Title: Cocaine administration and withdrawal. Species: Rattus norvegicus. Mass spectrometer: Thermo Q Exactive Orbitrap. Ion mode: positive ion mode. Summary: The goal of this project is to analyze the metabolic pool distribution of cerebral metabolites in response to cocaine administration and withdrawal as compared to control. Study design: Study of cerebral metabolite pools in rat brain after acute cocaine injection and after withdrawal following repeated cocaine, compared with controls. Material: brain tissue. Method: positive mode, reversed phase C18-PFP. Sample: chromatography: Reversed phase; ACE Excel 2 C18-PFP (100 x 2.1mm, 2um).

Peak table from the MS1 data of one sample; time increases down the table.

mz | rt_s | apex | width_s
720.5 | 156 | 3.4e4 | 3
707.5 | 156 | 3.3e4 | 2
754.5 | 156 | 3.3e4 | 2
612.0 | 157 | 1.1e5 | 3
194.2 | 157 | 6.2e4 | 5
400.0 | 157 | 4.8e4 | 3
608.0 | 157 | 4.3e4 | 3
947.4 | 157 | 3.7e4 | 3
808.0 | 157 | 2.9e4 | 4
610.8 | 157 | 1.1e5 | 3
762.9 | 157 | 7.4e4 | 3
607.5 | 157 | 5.9e4 | 8
717.4 | 157 | 5.4e4 | 3
158.2 | 157 | 5.2e4 | 2
599.7 | 158 | 9.1e4 | 2
578.0 | 158 | 5.1e4 | 3
333.1 | 158 | 5.0e4 | 2
644.6 | 158 | 4.1e4 | 3
663.4 | 158 | 3.7e4 | 3
884.9 | 158 | 3.3e4 | 3
509.8 | 158 | 2.8e4 | 4
712.0 | 158 | 7.1e4 | 3
442.5 | 158 | 6.2e4 | 2
623.4 | 158 | 5.9e4 | 1
622.2 | 158 | 5.5e4 | 7
311.3 | 158 | 5.4e4 | 2
312.3 | 158 | 4.1e4 | 2
830.2 | 158 | 4.0e4 | 2
828.8 | 158 | 3.5e4 | 2
551.2 | 158 | 3.0e4 | 6
568.7 | 159 | 6.8e4 | 3
569.9 | 159 | 5.9e4 | 4
600.3 | 159 | 5.1e4 | 4
514.8 | 159 | 4.6e4 | 1
899.8 | 159 | 4.0e4 | 3
412.6 | 159 | 3.0e4 | 4
195.1 | 159 | 6.9e4 | 8
327.3 | 159 | 4.8e4 | 2
127.2 | 159 | 4.7e4 | 8
401.1 | 159 | 4.4e4 | 2
